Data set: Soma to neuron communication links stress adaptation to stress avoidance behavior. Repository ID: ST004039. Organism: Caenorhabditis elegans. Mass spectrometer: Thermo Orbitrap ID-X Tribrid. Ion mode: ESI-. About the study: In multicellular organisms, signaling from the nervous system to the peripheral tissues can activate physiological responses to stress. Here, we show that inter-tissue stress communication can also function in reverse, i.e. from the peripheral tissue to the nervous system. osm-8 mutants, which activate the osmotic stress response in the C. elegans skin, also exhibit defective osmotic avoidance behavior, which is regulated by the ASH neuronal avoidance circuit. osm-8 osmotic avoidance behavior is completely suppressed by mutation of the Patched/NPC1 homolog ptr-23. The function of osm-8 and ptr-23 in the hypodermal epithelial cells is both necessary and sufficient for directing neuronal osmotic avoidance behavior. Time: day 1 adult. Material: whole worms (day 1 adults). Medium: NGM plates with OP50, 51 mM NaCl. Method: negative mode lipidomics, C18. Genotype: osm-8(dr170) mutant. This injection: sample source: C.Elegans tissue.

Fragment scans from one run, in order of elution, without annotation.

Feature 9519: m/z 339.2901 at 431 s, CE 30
m/z,height
106.8658,1.00
61.9885,0.89

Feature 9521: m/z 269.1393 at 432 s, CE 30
m/z,height
269.2497,1.00
269.2126,0.90
269.1777,0.17
269.1401,0.14

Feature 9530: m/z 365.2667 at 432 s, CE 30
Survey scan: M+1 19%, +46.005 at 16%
m/z,height
365.2679,0.27
335.9640,0.19
283.2642,1.00
205.1165,0.22
189.9830,0.21
168.8055,0.20
59.0135,0.19

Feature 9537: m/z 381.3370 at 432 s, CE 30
m/z,height
381.3422,1.00
217.0037,0.38
132.1004,0.19
114.9473,0.17
59.0136,0.18

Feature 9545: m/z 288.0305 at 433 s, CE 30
m/z,height
229.9875,0.02
228.9821,0.04
227.9740,0.14
203.9743,0.08
185.9639,0.04
59.0138,1.00

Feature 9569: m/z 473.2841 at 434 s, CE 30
m/z,height
473.2806,1.00
145.0528,0.09
59.7107,0.07
59.0138,0.24
52.4793,0.08

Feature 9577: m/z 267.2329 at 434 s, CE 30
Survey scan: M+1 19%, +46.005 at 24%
m/z,height
267.2330,1.00
151.9120,0.06
140.1755,0.06
110.9245,0.06

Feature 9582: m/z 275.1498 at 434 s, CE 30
m/z,height
275.1526,1.00
143.0719,0.36
99.0449,0.34
87.0086,0.42
80.0787,0.24
59.0139,0.59
57.0344,0.28

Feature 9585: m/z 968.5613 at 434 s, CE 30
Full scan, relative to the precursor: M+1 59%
m/z,height
812.5348,0.04
482.5865,0.03
303.2330,0.06
141.0168,1.00
108.1371,0.03

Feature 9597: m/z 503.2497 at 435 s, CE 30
m/z,height
490.4828,0.36
359.2184,0.34
295.0171,0.33
67.8858,0.28
59.0139,1.00
54.9201,0.31

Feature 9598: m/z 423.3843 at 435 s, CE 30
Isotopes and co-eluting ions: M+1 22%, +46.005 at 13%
m/z,height
423.3867,1.00
183.6268,0.07
181.8081,0.11
134.1769,0.07
76.3611,0.07
72.2097,0.09
63.4964,0.08
56.5085,0.07

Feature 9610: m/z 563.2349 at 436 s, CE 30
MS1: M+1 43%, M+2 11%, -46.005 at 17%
m/z,height
517.7392,0.05
504.2234,0.12
503.2144,1.00
208.7537,0.05
126.0315,0.05

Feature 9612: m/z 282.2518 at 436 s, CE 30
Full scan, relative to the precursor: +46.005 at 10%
m/z,height
282.2519,1.00
102.0049,0.06
70.9477,0.07

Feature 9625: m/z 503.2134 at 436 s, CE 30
m/z,height
503.2137,1.00
144.8405,0.09
132.9514,0.08
118.8612,0.11
97.0663,0.11
75.9027,0.09
74.0349,0.09
59.0139,0.29

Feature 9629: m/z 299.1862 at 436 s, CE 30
m/z,height
299.1890,1.00
217.0038,0.60
205.8719,0.22
113.0613,0.27
87.0087,0.43
59.0139,0.61

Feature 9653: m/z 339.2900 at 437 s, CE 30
m/z,height
339.2853,1.00
87.0096,0.10
58.9265,0.09

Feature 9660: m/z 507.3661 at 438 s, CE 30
m/z,height
425.3621,0.61
409.3065,0.52
304.7223,0.57
292.1719,0.46
270.1330,0.47
192.8825,0.49
157.9236,0.54
87.0087,0.65
59.0138,1.00

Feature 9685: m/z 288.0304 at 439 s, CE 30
m/z,height
228.9808,0.04
227.9730,0.13
203.9728,0.10
185.9626,0.05
140.0537,0.02
62.8881,0.02
59.0138,1.00

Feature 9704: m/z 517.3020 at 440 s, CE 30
m/z,height
113.0613,0.47
97.0657,0.49
87.0090,0.41
59.0138,1.00

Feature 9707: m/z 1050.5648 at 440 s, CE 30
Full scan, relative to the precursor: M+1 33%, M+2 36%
m/z,height
723.1890,0.08
501.3354,0.08
259.9518,0.08
141.0169,1.00

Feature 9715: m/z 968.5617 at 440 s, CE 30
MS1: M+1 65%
m/z,height
476.8303,0.03
301.2184,0.03
253.4886,0.03
191.5224,0.03
141.0168,1.00
116.6296,0.03
112.7433,0.03

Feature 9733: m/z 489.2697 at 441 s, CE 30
m/z,height
232.7852,0.35
87.0087,0.48
59.0139,1.00

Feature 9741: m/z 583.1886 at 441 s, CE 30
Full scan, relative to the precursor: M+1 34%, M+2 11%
m/z,height
400.3723,0.06
361.1327,0.17
293.0706,1.00
225.0080,0.29
148.1136,0.05

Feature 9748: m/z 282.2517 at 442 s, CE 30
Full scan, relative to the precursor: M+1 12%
m/z,height
282.2519,1.00
194.7652,0.06
130.3769,0.06
106.5122,0.06
70.8850,0.08

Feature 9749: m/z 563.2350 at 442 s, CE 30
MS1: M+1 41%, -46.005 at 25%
m/z,height
503.2160,1.00
355.2787,0.22
276.0493,0.20
61.9880,0.21

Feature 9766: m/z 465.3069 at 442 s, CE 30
m/z,height
405.2929,0.24
154.1772,0.26
61.9882,0.38
59.0137,1.00

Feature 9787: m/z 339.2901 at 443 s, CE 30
m/z,height
339.2884,1.00
158.7179,0.11
96.2545,0.09
59.0593,0.09
51.2514,0.10

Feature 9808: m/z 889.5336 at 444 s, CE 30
m/z,height
391.1059,0.53
305.2408,0.50
304.2369,0.61
303.2304,1.00
302.2191,0.53

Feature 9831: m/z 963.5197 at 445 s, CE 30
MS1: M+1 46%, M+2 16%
m/z,height
882.5272,0.17
881.5178,1.00
579.2947,0.10
417.2410,0.11
301.2183,0.13
297.0372,0.04
281.2488,0.23
241.0116,0.25
223.0008,0.05
182.8146,0.03
152.9959,0.06
145.9844,0.03

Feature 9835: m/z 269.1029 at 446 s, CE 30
m/z,height
55.0335,1.00

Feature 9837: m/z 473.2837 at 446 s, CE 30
m/z,height
473.2826,1.00
159.8445,0.07
99.0461,0.08
59.0138,0.33

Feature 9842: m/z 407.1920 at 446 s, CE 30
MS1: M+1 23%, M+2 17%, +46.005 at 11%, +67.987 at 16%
m/z,height
268.7434,0.89
205.9836,1.00
190.8955,0.93

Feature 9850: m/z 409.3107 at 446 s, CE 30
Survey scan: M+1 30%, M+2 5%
m/z,height
409.3111,1.00
340.3482,0.01
166.8941,0.01
68.0763,0.01

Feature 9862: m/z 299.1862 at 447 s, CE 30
m/z,height
299.1889,1.00
217.0032,0.68
158.9712,0.26
87.0089,0.48
59.0139,0.59

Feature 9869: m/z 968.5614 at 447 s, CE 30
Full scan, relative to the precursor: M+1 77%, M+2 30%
m/z,height
245.6793,0.22
219.4265,0.22
217.0039,0.34
141.0167,1.00

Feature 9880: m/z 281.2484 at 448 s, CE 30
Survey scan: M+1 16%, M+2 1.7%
m/z,height
281.2487,1.00
105.0814,0.01

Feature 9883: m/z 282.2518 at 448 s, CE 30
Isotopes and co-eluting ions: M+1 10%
m/z,height
282.2526,1.00
201.0246,0.06
153.4565,0.06
126.4466,0.06
74.5811,0.06
63.8803,0.06
53.7035,0.06
52.9555,0.07

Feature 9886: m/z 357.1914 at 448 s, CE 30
m/z,height
357.1877,0.52
212.3107,0.29
115.5449,0.28
109.8138,0.28
87.0087,0.34
82.3345,0.31
59.0140,1.00

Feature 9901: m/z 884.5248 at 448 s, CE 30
m/z,height
884.5295,1.00
664.3561,0.27
447.8264,0.26
301.2170,0.36

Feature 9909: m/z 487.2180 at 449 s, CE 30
m/z,height
157.9529,0.70
144.8683,0.70
73.8941,0.75
59.0138,1.00

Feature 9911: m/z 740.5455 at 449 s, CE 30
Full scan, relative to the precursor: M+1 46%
m/z,height
740.5456,0.32
409.8347,0.09
288.2926,1.00
241.2178,0.25
226.9683,0.09
152.9965,0.14

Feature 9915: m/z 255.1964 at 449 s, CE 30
m/z,height
255.1973,1.00
173.0459,0.14

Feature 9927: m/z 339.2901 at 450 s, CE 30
m/z,height
339.2880,1.00
75.5388,0.09

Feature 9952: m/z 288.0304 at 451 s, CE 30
m/z,height
228.9816,0.03
227.9731,0.14
203.9724,0.10
185.9621,0.04
167.8146,0.02
59.0138,1.00

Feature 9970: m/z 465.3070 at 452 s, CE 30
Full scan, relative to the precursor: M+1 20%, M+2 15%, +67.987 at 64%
m/z,height
405.2892,0.32
210.9245,0.27
61.9883,0.42
59.0138,1.00

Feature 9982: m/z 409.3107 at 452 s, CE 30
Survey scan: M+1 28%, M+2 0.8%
m/z,height
409.3111,1.00
391.7105,0.01
277.9441,0.01
250.0697,0.01
246.9427,0.01
182.9779,0.01
69.9553,0.01

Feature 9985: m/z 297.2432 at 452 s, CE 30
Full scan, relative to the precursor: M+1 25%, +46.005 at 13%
m/z,height
297.2443,1.00
69.0025,0.05

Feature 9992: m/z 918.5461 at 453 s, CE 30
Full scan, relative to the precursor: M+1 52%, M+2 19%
m/z,height
861.1097,0.05
471.2526,0.05
341.0733,0.04
141.0168,1.00
126.1198,0.04

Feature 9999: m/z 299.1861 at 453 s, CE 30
m/z,height
299.1891,0.77
217.0041,0.91
175.0278,0.33
162.1401,0.35
161.0480,0.30
87.0088,0.41
59.0139,1.00

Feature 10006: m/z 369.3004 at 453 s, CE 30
m/z,height
369.3058,1.00
221.1101,0.41
74.9884,0.46
59.0138,0.99

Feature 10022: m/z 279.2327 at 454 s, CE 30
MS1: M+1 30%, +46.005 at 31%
m/z,height
279.2326,1.00
54.8649,0.09

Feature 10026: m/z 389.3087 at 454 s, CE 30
m/z,height
102.5201,0.06
87.0088,0.14
59.0138,1.00
56.4734,0.06

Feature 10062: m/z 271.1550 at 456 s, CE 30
m/z,height
223.7735,0.32
213.1493,0.39
87.0087,1.00
59.0139,0.67

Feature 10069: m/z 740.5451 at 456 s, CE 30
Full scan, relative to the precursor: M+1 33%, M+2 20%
m/z,height
740.5436,0.30
693.4968,0.10
492.3233,0.12
366.8885,0.10
339.2399,0.11
288.2918,1.00
241.2186,0.33
117.9447,0.09
106.8837,0.10

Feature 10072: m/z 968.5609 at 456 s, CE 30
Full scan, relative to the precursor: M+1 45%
m/z,height
738.0491,0.04
563.4800,0.04
332.7286,0.03
301.2172,0.04
202.0186,0.04
141.0169,1.00

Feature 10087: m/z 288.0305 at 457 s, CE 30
m/z,height
231.2332,0.02
228.9810,0.05
227.9727,0.12
203.9734,0.09
185.9638,0.03
185.1717,0.02
126.1388,0.02
86.8970,0.02
59.0138,1.00
55.9497,0.02

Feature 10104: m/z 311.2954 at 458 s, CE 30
m/z,height
311.2969,1.00
83.0499,0.10

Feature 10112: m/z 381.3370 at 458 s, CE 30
m/z,height
381.3405,1.00
182.3457,0.15
159.1361,0.13
147.0931,0.15
81.7811,0.12
71.5620,0.12
67.5966,0.12
63.5993,0.13

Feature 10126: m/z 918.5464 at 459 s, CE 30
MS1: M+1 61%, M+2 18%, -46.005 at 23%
m/z,height
421.6837,0.07
142.8674,0.05
141.0169,1.00
138.0694,0.06

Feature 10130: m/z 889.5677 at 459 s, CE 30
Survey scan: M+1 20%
m/z,height
815.5363,0.31
305.2396,0.55
304.2367,0.86
303.2302,1.00
302.2222,0.61
301.2184,0.48
257.2269,0.19
168.0448,0.14
144.8283,0.10
125.8384,0.11

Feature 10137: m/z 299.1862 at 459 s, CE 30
m/z,height
299.1893,1.00
258.3016,0.36
217.0032,0.71
182.0527,0.36
87.0088,0.79
73.0298,0.33
59.0140,0.93

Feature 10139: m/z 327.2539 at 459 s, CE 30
m/z,height
327.2570,1.00
309.2433,0.28
59.0140,0.77

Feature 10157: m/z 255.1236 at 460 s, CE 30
m/z,height
255.1237,1.00
173.0459,0.77

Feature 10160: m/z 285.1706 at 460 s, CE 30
m/z,height
285.1708,0.84
150.1010,0.42
124.0058,0.35
87.0452,0.39
59.0139,1.00

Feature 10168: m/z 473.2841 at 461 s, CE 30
m/z,height
473.2823,1.00
246.4858,0.07
102.2378,0.08
97.5159,0.09
93.1996,0.08
87.0087,0.12
76.3378,0.07
59.0138,0.39
52.2787,0.07

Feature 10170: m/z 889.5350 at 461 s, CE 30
m/z,height
862.3049,0.12
815.5364,0.34
814.5381,0.14
436.9232,0.11
306.2419,0.18
305.2395,0.47
304.2353,0.84
303.2301,1.00
302.2206,0.72
301.2174,0.59
258.2346,0.16
188.0679,0.10

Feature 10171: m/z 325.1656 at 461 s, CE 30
m/z,height
59.0139,1.00

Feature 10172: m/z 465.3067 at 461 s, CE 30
m/z,height
405.2838,0.35
293.0263,0.26
231.8725,0.27
59.0139,1.00

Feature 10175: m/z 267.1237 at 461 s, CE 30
m/z,height
255.1045,0.98
216.1313,0.98
113.0420,0.99
90.1003,1.00

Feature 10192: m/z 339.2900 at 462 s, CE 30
m/z,height
339.2874,1.00
310.3434,0.10
97.9450,0.10

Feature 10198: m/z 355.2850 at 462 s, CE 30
m/z,height
355.2876,0.73
231.9226,0.33
73.0299,0.37
59.0138,1.00

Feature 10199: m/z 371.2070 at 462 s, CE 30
m/z,height
371.2101,0.57
353.9727,0.26
139.0764,0.32
87.0088,0.42
63.9535,0.28
59.0139,1.00

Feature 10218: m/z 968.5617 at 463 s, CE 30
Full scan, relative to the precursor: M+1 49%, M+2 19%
m/z,height
362.1346,0.04
303.2340,0.04
179.9795,0.03
141.0167,1.00

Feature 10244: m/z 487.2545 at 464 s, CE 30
m/z,height
447.5879,0.41
139.3085,0.45
127.0633,0.34
101.1007,0.32
59.0139,1.00
52.4260,0.34

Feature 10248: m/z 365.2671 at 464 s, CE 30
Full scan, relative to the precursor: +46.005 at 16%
m/z,height
365.2707,0.25
283.2635,1.00
109.4235,0.16
59.0138,0.23

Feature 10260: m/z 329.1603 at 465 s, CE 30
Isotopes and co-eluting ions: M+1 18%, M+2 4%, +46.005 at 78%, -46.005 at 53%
m/z,height
329.1636,0.73
234.2168,0.25
143.0723,0.51
87.0088,0.45
59.0139,1.00

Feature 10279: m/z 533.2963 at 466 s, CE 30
m/z,height
472.3126,0.80
341.3375,0.89
100.9337,0.88
61.9130,0.81
59.0139,1.00

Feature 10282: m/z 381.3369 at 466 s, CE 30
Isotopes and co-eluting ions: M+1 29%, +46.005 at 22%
m/z,height
381.3423,1.00
244.0426,0.15
217.0034,0.32
72.0219,0.16

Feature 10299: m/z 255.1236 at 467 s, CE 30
m/z,height
255.1238,1.00
173.0458,0.79

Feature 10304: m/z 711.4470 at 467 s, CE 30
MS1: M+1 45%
m/z,height
514.9920,0.71
421.1044,1.00
353.0363,1.00
248.7872,0.65
238.1557,0.73
158.0294,0.67
100.9340,0.86
98.8908,0.53

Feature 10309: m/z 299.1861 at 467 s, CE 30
m/z,height
299.1892,0.86
296.9661,0.34
274.8608,0.36
217.0036,1.00
211.1711,0.34
111.0454,0.36
106.8707,0.29
87.0089,0.84
64.9146,0.28
59.0139,0.84

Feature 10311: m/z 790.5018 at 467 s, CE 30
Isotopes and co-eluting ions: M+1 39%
m/z,height
790.5065,0.27
530.4291,0.05
506.2856,0.09
451.0981,0.05
304.2366,0.09
303.2330,0.07
302.2197,0.07
301.2173,1.00
281.2491,0.61
278.2223,0.08
257.2258,0.24
168.0077,0.05
95.9426,0.05

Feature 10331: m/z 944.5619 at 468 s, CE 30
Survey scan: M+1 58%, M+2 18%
m/z,height
892.3761,0.10
620.9587,0.08
141.0168,1.00
102.1148,0.08

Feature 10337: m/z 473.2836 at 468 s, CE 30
m/z,height
473.2822,1.00
325.1088,0.08
143.0716,0.12
111.0818,0.08
84.0680,0.09
59.0140,0.28

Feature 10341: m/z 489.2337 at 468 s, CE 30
m/z,height
455.7930,0.39
312.3011,0.42
61.9882,0.45
59.0138,1.00

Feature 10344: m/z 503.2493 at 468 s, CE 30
m/z,height
427.3625,0.38
185.2358,0.35
181.2201,0.45
87.0092,0.37
59.0139,1.00

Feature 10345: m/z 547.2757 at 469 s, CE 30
m/z,height
169.6512,0.77
165.5660,0.88
121.0464,0.79
105.6455,0.79
99.0459,1.00

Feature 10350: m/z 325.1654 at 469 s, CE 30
m/z,height
200.0188,1.00

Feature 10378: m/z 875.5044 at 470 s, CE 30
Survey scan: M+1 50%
m/z,height
793.5007,0.77
511.3714,0.08
509.2888,0.08
420.7582,0.08
384.8629,0.07
302.2214,0.10
301.2173,1.00
281.2497,0.56
257.2271,0.15
204.2569,0.07
178.1127,0.06
152.9973,0.12
93.0652,0.07

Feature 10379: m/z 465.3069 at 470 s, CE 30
m/z,height
405.2906,0.25
74.8748,0.21
61.9882,0.33
59.0137,1.00
55.9040,0.20

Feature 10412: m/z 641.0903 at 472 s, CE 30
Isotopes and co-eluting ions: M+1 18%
m/z,height
436.5208,0.80
410.9712,0.64
225.2361,0.65
211.9738,0.77
173.0253,0.88
94.9968,1.00
